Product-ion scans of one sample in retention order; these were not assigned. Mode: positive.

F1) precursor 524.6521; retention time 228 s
133.085	1.000
89.058	0.450
221.136	0.436
177.111	0.433
243.158	0.364
166.086	0.290
255.149	0.203
188.102	0.189
354.214	0.188
102.063	0.182

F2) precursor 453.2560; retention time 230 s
193.049	1.000
194.050	0.391
237.074	0.273
149.028	0.237
221.132	0.208
177.113	0.160
243.146	0.130
358.926	0.125
414.172	0.123
145.087	0.109

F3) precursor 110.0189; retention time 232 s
87.005	1.000
78.000	0.889
110.019	0.852
90.947	0.815
99.010	0.222

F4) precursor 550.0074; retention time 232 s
89.059	1.000
133.084	0.837
226.221	0.559
177.112	0.498
306.202	0.457
508.372	0.441
288.143	0.408
371.225	0.392
133.966	0.388
159.043	0.347

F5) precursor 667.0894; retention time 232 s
622.024	1.000
296.036	0.220
132.101	0.217
646.217	0.187
357.109	0.185
402.231	0.159
113.069	0.154
535.281	0.154
410.979	0.151
95.049	0.139

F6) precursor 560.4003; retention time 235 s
560.395	1.000
409.272	0.337
558.372	0.335
543.382	0.265
364.135	0.243
408.267	0.235
558.217	0.235
147.101	0.220
148.070	0.218
117.086	0.185

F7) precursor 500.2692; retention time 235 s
193.049	1.000
237.074	0.451
133.085	0.299
80.057	0.225
177.111	0.192
337.142	0.181
101.061	0.178
282.113	0.171
219.139	0.166
91.082	0.161

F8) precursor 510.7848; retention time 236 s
193.049	1.000
133.086	0.538
237.074	0.418
177.110	0.202
245.023	0.163
250.071	0.144
317.697	0.136
238.075	0.129
495.201	0.126
154.122	0.124

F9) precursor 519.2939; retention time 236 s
193.050	1.000
237.078	0.481
510.803	0.178
519.301	0.174
177.109	0.165
228.119	0.134
511.784	0.116
499.344	0.115
516.372	0.114
457.742	0.106

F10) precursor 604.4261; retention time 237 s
604.431	1.000
587.398	0.312
129.100	0.241
147.101	0.225
177.117	0.222
384.230	0.191
246.075	0.173
578.633	0.173
133.078	0.171
571.042	0.169

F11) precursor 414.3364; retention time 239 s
414.333	1.000
412.268	0.156
354.238	0.153
229.133	0.125
255.121	0.099
165.087	0.088
172.126	0.088
179.110	0.079
244.192	0.079
372.166	0.072

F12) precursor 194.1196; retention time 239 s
174.952	1.000
175.956	0.423
148.972	0.408
139.004	0.300
157.983	0.255
94.040	0.224
176.944	0.140

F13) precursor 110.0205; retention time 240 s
110.019	1.000
87.004	0.512
99.012	0.281
89.010	0.108

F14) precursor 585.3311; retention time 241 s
193.047	1.000
177.110	0.355
237.075	0.220
583.353	0.180
156.078	0.170
453.760	0.170
580.292	0.167
89.058	0.151
476.291	0.151
365.118	0.146

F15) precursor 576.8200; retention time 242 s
193.045	1.000
574.372	0.567
237.072	0.456
371.660	0.331
325.121	0.313
439.214	0.291
456.192	0.279
217.143	0.256
416.256	0.251
507.315	0.245

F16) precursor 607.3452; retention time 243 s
193.051	1.000
598.830	0.498
237.074	0.388
607.349	0.342
325.132	0.200
555.257	0.183
238.071	0.176
163.074	0.171
133.082	0.167
605.420	0.164

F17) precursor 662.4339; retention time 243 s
662.432	1.000
653.948	0.525
660.794	0.474
582.838	0.437
456.140	0.321
644.230	0.321
372.148	0.311
535.521	0.304
328.114	0.293
103.035	0.283

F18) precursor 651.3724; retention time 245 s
193.047	1.000
237.072	0.488
651.373	0.356
89.061	0.265
636.083	0.261
192.081	0.210
584.016	0.205
281.103	0.196
635.117	0.194
319.162	0.189

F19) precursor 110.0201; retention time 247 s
98.512	1.000
110.019	0.310

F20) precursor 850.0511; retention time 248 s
807.989	1.000
848.250	0.381
827.209	0.365
843.949	0.265
850.051	0.257
382.184	0.246
675.977	0.238
196.096	0.229
494.217	0.229
373.171	0.221

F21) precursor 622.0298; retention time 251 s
622.027	1.000
540.013	0.151
227.927	0.100
332.940	0.065
477.977	0.064
331.950	0.060
558.021	0.059
541.025	0.048
267.995	0.045
214.997	0.044

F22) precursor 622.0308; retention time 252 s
622.029	1.000
558.014	0.067
540.009	0.055
329.969	0.050
290.935	0.041
268.921	0.039
311.980	0.038
245.934	0.038
413.986	0.037
289.943	0.037

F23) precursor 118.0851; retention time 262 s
118.086	1.000
117.957	0.164
118.186	0.083
118.277	0.059

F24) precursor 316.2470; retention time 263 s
316.246	1.000
85.029	0.268
272.203	0.109
197.132	0.107
224.165	0.107
209.006	0.104
155.143	0.096
135.115	0.089
181.013	0.088
162.105	0.087

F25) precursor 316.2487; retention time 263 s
316.250	1.000
262.092	0.146
298.205	0.134
215.092	0.123
300.165	0.117
187.141	0.109
114.093	0.105
314.283	0.105
258.179	0.103
113.967	0.101

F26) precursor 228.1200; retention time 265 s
228.124	1.000
149.073	0.143
141.093	0.122
186.957	0.119
175.141	0.102
153.053	0.101
211.132	0.069
211.159	0.069
212.172	0.058
209.088	0.030

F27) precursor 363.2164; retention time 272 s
363.212	1.000
292.111	0.294
354.216	0.260
105.071	0.247
236.976	0.205
236.999	0.186
238.169	0.139
178.120	0.131
328.742	0.050

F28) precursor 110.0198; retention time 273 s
98.511	1.000
98.012	0.208
89.505	0.206
98.567	0.059

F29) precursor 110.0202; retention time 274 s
98.512	1.000
110.019	0.240
89.502	0.179

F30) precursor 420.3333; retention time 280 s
420.332	1.000
252.140	0.227
347.020	0.106
146.083	0.105
357.195	0.105
390.131	0.081
418.271	0.080
262.944	0.077
128.070	0.072
418.330	0.071

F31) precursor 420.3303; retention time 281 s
420.332	1.000
218.055	0.154
146.077	0.140
413.281	0.117
418.261	0.112
184.174	0.106
177.972	0.093
338.866	0.083
177.120	0.079
385.237	0.076

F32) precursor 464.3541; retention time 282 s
464.354	1.000
177.116	0.140
250.161	0.135
270.243	0.124
147.107	0.094
461.165	0.089
352.065	0.085
125.002	0.083
251.161	0.083
219.155	0.081

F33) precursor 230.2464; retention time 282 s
230.246	1.000
212.243	0.106

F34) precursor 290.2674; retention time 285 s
290.269	1.000
203.101	0.115
242.937	0.101
88.076	0.097
261.073	0.091
228.842	0.087
273.108	0.085
272.163	0.083
272.231	0.082
280.110	0.082

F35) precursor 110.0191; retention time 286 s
110.017	1.000
90.120	0.339
92.019	0.339
90.078	0.248

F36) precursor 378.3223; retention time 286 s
378.320	1.000
274.890	0.227
183.104	0.200
243.249	0.177
256.264	0.164
200.007	0.152
201.137	0.147
362.197	0.139
376.305	0.114
175.108	0.105

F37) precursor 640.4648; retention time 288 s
640.461	1.000
193.049	0.343
110.040	0.305
298.769	0.258
105.048	0.228
549.302	0.212
245.094	0.198
633.977	0.195
500.867	0.188
477.317	0.182

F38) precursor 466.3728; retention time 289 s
466.371	1.000
374.323	0.165
286.276	0.136
464.389	0.062
375.329	0.060
220.152	0.043
156.982	0.027
448.368	0.026
271.048	0.025
320.074	0.024

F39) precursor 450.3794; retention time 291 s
450.378	1.000
414.300	0.295
300.289	0.251
256.264	0.235
388.341	0.095
432.368	0.074
432.309	0.060
415.306	0.054
109.103	0.046
257.265	0.044

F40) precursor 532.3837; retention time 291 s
364.190	1.000
244.111	0.362
363.192	0.345
228.117	0.238
326.202	0.238
289.189	0.233
175.035	0.225
514.126	0.222
133.087	0.211
445.333	0.211

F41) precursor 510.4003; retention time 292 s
510.398	1.000
507.819	0.075
286.267	0.069
508.397	0.053
444.134	0.049
492.339	0.047
418.343	0.046
278.059	0.037
121.102	0.036
261.132	0.034

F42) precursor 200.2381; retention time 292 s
200.235	1.000
149.129	0.128
157.964	0.103

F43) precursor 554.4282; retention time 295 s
554.426	1.000
552.411	0.277
195.097	0.192
195.050	0.160
205.102	0.158
374.319	0.158
261.882	0.155
242.256	0.152
490.866	0.146
341.219	0.145

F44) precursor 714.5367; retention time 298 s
714.536	1.000
385.088	0.112
432.361	0.100
133.087	0.073
520.428	0.070
193.052	0.067
366.247	0.060
476.382	0.055
303.120	0.052
502.232	0.047

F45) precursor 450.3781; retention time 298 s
450.379	1.000
212.235	0.420
213.237	0.095
412.951	0.046
204.126	0.040
277.096	0.038
113.072	0.037
139.015	0.037
282.878	0.037
212.272	0.034

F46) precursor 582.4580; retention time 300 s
582.454	1.000
212.238	0.107
376.218	0.087
89.059	0.082
231.160	0.077
87.042	0.074
213.238	0.072
341.063	0.070
534.731	0.067
228.116	0.061

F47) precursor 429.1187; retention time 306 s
429.113	1.000
193.048	0.482
385.094	0.299
341.067	0.198
237.072	0.122
359.076	0.117
403.102	0.101
427.279	0.101
426.767	0.099
298.285	0.094

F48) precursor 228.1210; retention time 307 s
228.118	1.000
211.174	0.166
163.933	0.061
204.981	0.024

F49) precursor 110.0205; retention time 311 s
99.010	1.000
90.009	0.615
110.018	0.615

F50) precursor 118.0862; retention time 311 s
118.086	1.000
100.074	0.221

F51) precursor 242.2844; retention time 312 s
242.281	1.000
225.182	0.084
183.120	0.074

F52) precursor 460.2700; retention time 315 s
119.084	1.000
415.211	0.732
460.266	0.535
281.139	0.232
120.089	0.160
416.209	0.098
135.080	0.079
295.119	0.070
189.151	0.066
311.116	0.056

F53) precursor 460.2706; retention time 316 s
119.084	1.000
415.215	0.807
183.120	0.335
382.231	0.332
156.983	0.288
315.144	0.258
442.325	0.225
107.086	0.223
135.077	0.223
388.148	0.217

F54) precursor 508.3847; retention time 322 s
314.267	1.000
358.293	0.896
402.319	0.782
508.381	0.703
446.352	0.535
270.245	0.508
403.327	0.366
315.268	0.354
490.368	0.276
428.343	0.212

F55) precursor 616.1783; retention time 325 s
616.175	1.000
557.159	0.502
498.150	0.329
558.173	0.241
614.179	0.160
497.140	0.142
499.158	0.125
559.169	0.091
185.158	0.060
222.152	0.059

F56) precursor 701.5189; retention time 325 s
684.478	1.000
446.345	0.870
402.325	0.771
358.301	0.634
491.384	0.599
490.372	0.582
255.131	0.466
206.049	0.414
650.764	0.407
534.396	0.373

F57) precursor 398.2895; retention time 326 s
359.204	1.000
341.217	0.902
161.133	0.580
337.112	0.544
341.155	0.544
250.180	0.482
228.114	0.455
351.308	0.446
275.883	0.437
241.104	0.429

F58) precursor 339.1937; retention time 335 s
321.181	1.000
293.241	0.342
209.154	0.268
149.137	0.203
105.070	0.194
323.195	0.194
296.037	0.192
141.126	0.189
321.238	0.189
255.211	0.187

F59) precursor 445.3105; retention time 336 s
445.313	1.000
292.078	0.254
442.329	0.252
256.923	0.203
425.395	0.203
133.082	0.192
191.185	0.179
408.202	0.179
443.328	0.172
242.987	0.161

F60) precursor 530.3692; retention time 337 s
530.364	1.000
425.245	0.032
243.133	0.024
328.955	0.024
511.375	0.022
528.427	0.021
158.903	0.021
103.040	0.021
279.176	0.021
177.110	0.019

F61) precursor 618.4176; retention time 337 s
618.417	1.000
616.174	0.095
558.165	0.031
557.160	0.025
498.143	0.024
309.947	0.019
356.207	0.017
177.109	0.017
239.145	0.015
89.057	0.015

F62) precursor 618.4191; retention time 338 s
618.417	1.000
557.162	0.084
616.168	0.071
477.985	0.033
499.153	0.024
498.160	0.022
413.971	0.020
189.114	0.020
616.445	0.019
540.003	0.017

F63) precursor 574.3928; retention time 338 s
574.392	1.000
572.429	0.037
257.093	0.026
106.104	0.024
369.107	0.024
177.111	0.021
355.209	0.021
386.256	0.021
217.025	0.021
281.172	0.021

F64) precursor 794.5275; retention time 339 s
794.525	1.000
385.094	0.116
792.575	0.113
792.018	0.107
704.181	0.104
728.472	0.104
767.436	0.098
133.085	0.097
341.081	0.097
219.124	0.096

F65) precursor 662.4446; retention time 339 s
662.450	1.000
228.123	0.136
660.490	0.110
177.117	0.104
427.256	0.101
279.252	0.100
122.079	0.088
206.056	0.083
226.904	0.082
194.055	0.080

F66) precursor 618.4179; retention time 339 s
618.414	1.000
616.174	0.845
557.166	0.341
558.162	0.320
498.141	0.315
177.112	0.216
497.131	0.144
409.165	0.125
234.141	0.114
499.156	0.109

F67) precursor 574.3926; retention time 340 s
574.391	1.000
572.358	0.170
172.037	0.162
557.975	0.153
513.255	0.150
483.256	0.143
133.089	0.141
362.957	0.134
315.270	0.125
209.118	0.123

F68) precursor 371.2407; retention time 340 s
371.240	1.000
331.221	0.147
273.185	0.136
328.190	0.089
181.160	0.082
227.047	0.082
206.820	0.074
268.271	0.070
331.843	0.070

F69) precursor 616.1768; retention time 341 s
616.173	1.000
498.146	0.317
557.159	0.313
259.016	0.158
558.166	0.143
199.190	0.139
596.282	0.139
596.438	0.139
546.066	0.132
607.364	0.130

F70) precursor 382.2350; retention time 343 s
341.208	1.000
342.209	0.310
382.240	0.301
171.107	0.255
380.231	0.252
362.663	0.232
315.194	0.224
369.117	0.218
359.221	0.203
159.114	0.189

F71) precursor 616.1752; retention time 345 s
616.183	1.000
557.158	0.626
498.143	0.325
497.141	0.301
260.059	0.189
555.880	0.175
213.129	0.168
295.141	0.162
191.110	0.145
558.128	0.141

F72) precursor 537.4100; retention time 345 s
494.414	1.000
255.240	0.927
537.404	0.900
265.167	0.418
385.063	0.373
496.313	0.345
493.379	0.336
534.265	0.318
519.316	0.314
337.178	0.295

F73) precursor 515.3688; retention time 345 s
515.362	1.000
246.138	0.113
133.081	0.109
313.266	0.093
319.166	0.088
145.089	0.080
195.019	0.079
307.107	0.072
472.363	0.072
239.147	0.070

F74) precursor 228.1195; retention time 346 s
228.117	1.000
113.961	0.152
95.085	0.134
209.127	0.114
181.953	0.102
173.092	0.080
145.928	0.066

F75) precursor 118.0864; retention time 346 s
118.086	1.000
117.957	0.107

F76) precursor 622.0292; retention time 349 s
622.027	1.000
540.006	0.183
558.008	0.096
393.984	0.090
475.997	0.057
287.954	0.055
618.889	0.053
301.092	0.049
227.926	0.048
303.150	0.047

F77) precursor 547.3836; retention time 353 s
547.382	1.000
228.122	0.536
184.072	0.160
393.202	0.135
349.181	0.131
298.344	0.130
133.087	0.128
144.076	0.111
104.104	0.105
191.157	0.100

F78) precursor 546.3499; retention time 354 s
228.120	1.000
229.123	0.708
104.108	0.690
184.071	0.409
217.132	0.391
89.050	0.370
243.148	0.359
317.254	0.349
346.186	0.345
298.163	0.342

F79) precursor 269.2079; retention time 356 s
269.207	1.000
174.025	0.106
149.138	0.087
109.082	0.076
212.038	0.058
160.972	0.057
244.886	0.057
188.816	0.051
251.189	0.050
233.188	0.046

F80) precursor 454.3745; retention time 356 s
437.347	1.000
454.375	0.422
191.125	0.378
147.117	0.261
243.203	0.238
131.926	0.220
410.343	0.205
381.178	0.199
254.146	0.192
255.148	0.192

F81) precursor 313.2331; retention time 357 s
313.234	1.000
311.169	0.408
265.160	0.309
283.168	0.244
224.118	0.227
285.188	0.145
223.113	0.134
147.086	0.132
226.093	0.123
271.109	0.120

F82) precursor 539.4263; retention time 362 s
240.231	1.000
522.397	0.840
523.401	0.273
241.233	0.148
494.405	0.071
524.403	0.068
212.234	0.048
254.246	0.043
255.245	0.041

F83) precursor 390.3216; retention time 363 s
240.229	1.000
390.318	0.538
241.237	0.137
362.325	0.096
212.238	0.061
388.281	0.052
210.189	0.046
363.330	0.044

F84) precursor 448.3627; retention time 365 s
254.248	1.000
448.363	0.225
255.250	0.179

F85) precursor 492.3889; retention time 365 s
254.247	1.000
255.249	0.246
492.387	0.212
448.357	0.080

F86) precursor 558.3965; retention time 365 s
558.397	1.000
233.195	0.065
275.105	0.064
556.439	0.063
228.192	0.061
164.121	0.054
234.190	0.050
305.158	0.048
277.215	0.044
377.187	0.044

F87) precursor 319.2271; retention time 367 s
263.161	1.000
273.218	0.876
217.160	0.730
303.222	0.598
301.225	0.573
199.146	0.466
189.131	0.419
303.183	0.419
191.145	0.414
217.121	0.414

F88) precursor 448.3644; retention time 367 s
254.249	1.000
446.825	0.157
321.255	0.132
327.211	0.117
199.101	0.106
353.228	0.103
344.219	0.099
316.231	0.091
428.150	0.087
299.146	0.085

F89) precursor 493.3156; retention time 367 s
493.310	1.000
254.246	0.215
131.107	0.040
155.081	0.039
81.067	0.036
146.130	0.035
448.348	0.032
261.147	0.030
361.242	0.029
491.296	0.029

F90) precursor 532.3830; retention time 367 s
532.383	1.000
493.326	0.890
277.210	0.530
515.362	0.443
529.332	0.342
209.114	0.330
509.308	0.283
133.082	0.281
495.357	0.274
384.311	0.254

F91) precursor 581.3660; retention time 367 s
581.361	1.000
89.062	0.220
259.119	0.145
525.281	0.134
456.947	0.133
131.103	0.132
117.091	0.128
499.228	0.128
281.096	0.123
192.099	0.122

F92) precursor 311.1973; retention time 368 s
311.197	1.000
293.175	0.530
245.057	0.249
242.859	0.239
150.137	0.205
167.016	0.199
289.211	0.186
229.181	0.181
253.204	0.178
237.123	0.176

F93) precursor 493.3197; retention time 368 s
493.317	1.000
215.099	0.225
335.200	0.209
102.067	0.207
423.203	0.203
223.098	0.194
254.246	0.194
161.094	0.185
227.213	0.172
254.213	0.163

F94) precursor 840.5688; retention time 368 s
644.682	1.000
569.228	0.972
89.066	0.953
823.546	0.953
461.913	0.943
837.526	0.943
652.372	0.906
328.650	0.859
384.240	0.774
385.084	0.745

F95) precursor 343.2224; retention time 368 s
341.206	1.000
343.219	0.653
174.955	0.277
303.189	0.271
236.121	0.251
297.225	0.201
325.169	0.195
175.961	0.184
198.029	0.181
326.219	0.160

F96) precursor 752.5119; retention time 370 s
277.218	1.000
233.191	0.813
604.426	0.770
750.446	0.550
219.056	0.483
353.204	0.431
189.148	0.416
234.196	0.416
175.104	0.402
165.091	0.392

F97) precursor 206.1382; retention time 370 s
206.136	1.000
188.126	0.140
103.073	0.091
189.150	0.084
76.073	0.081
187.115	0.080
170.106	0.035

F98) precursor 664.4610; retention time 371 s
664.469	1.000
343.227	0.520
133.088	0.196
341.215	0.154
647.435	0.116
233.190	0.113
516.384	0.110
221.130	0.105
193.048	0.096
622.037	0.095

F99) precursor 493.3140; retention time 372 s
493.309	1.000
135.100	0.033
148.104	0.032
227.199	0.029
280.066	0.028
327.189	0.028
219.169	0.027
85.067	0.026
350.176	0.025
490.329	0.025

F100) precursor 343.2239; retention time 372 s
325.204	1.000
343.220	0.963
341.202	0.209
173.134	0.162
159.083	0.147
325.175	0.130
326.218	0.125
341.226	0.119
303.228	0.114
330.087	0.114

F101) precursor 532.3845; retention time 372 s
515.348	1.000
133.087	0.597
89.057	0.471
516.368	0.392
277.213	0.319
233.190	0.316
517.371	0.269
122.065	0.260
384.306	0.258
478.774	0.252

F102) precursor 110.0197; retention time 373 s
90.004	1.000
82.996	0.879
87.003	0.839
90.944	0.232

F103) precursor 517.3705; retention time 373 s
517.368	1.000
173.130	0.043
148.102	0.042
184.069	0.042
396.155	0.042
227.207	0.039
159.059	0.039
298.179	0.038
228.116	0.036
515.389	0.035

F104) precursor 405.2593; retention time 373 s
405.255	1.000
172.087	0.148
147.086	0.140
221.143	0.123
293.196	0.123
89.085	0.120
387.278	0.120
326.229	0.117
367.260	0.117
387.170	0.116

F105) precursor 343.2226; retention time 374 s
325.217	1.000
343.219	0.505
326.223	0.232
123.118	0.150
263.169	0.142
105.037	0.135
309.081	0.134
257.227	0.119
145.043	0.113
327.222	0.108

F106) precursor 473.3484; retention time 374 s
227.197	1.000
437.340	0.222
470.332	0.211
219.165	0.202
471.331	0.201
137.132	0.196
133.085	0.172
199.121	0.158
403.243	0.158
286.263	0.157

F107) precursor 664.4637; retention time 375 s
343.225	1.000
325.207	0.404
326.216	0.281
344.230	0.203
366.243	0.172
662.905	0.120
428.696	0.103
89.063	0.100
661.387	0.098
367.240	0.097

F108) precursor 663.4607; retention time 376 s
325.212	1.000
661.388	0.890
343.225	0.844
661.894	0.600
177.114	0.598
133.085	0.498
366.246	0.419
133.107	0.378
199.125	0.337
291.231	0.276

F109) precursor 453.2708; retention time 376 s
227.202	1.000
453.277	0.564
87.044	0.250
229.210	0.205
228.204	0.171
89.057	0.168
283.997	0.164
227.238	0.140
438.239	0.136
133.088	0.124

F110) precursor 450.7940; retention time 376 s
449.287	1.000
227.201	0.953
228.200	0.242
195.116	0.223
228.218	0.188
174.071	0.184
229.210	0.162
130.968	0.156
246.058	0.148
217.123	0.146

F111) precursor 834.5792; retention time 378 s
227.198	1.000
834.576	0.524
228.202	0.172
708.449	0.164
147.066	0.120
385.249	0.110
832.229	0.110
404.235	0.106
325.655	0.105
617.854	0.102

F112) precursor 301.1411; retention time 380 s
301.139	1.000
193.121	0.050
247.179	0.041
182.101	0.039
299.197	0.038
185.131	0.034
133.987	0.033
284.258	0.028
97.990	0.026
173.151	0.024

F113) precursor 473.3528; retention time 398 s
240.233	1.000
427.352	0.910
452.208	0.788
273.245	0.775
206.205	0.756
459.274	0.756
95.083	0.692
127.106	0.654
217.191	0.622
329.150	0.622

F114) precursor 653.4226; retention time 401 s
653.426	1.000
229.218	0.037
650.457	0.030
650.905	0.027
177.107	0.026
553.294	0.026
215.201	0.025
102.065	0.024
205.138	0.022
651.922	0.021

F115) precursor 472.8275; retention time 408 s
373.226	1.000
315.180	0.678
345.244	0.599
87.080	0.586
289.163	0.463
167.111	0.449
441.264	0.414
407.200	0.396
455.152	0.375
127.145	0.366

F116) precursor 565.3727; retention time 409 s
565.368	1.000
562.866	0.117
562.365	0.087
127.147	0.078
185.190	0.058
263.188	0.053
101.058	0.049
563.369	0.045
256.266	0.045
310.311	0.043

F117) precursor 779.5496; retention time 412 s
779.546	1.000
693.998	0.025
131.071	0.019
115.073	0.019
708.459	0.017
776.604	0.016
775.565	0.016
419.059	0.016
563.308	0.014
243.141	0.014

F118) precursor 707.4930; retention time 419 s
705.476	1.000
705.394	0.528
302.049	0.375
360.212	0.349
361.721	0.346
395.219	0.332
159.159	0.309
398.101	0.292
199.099	0.286
285.150	0.276

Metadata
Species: Homo sapiens
Mass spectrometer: maXis
Preparation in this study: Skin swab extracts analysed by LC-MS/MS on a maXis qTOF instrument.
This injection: material: skin swab extract
Dataset: skin swabs
Repository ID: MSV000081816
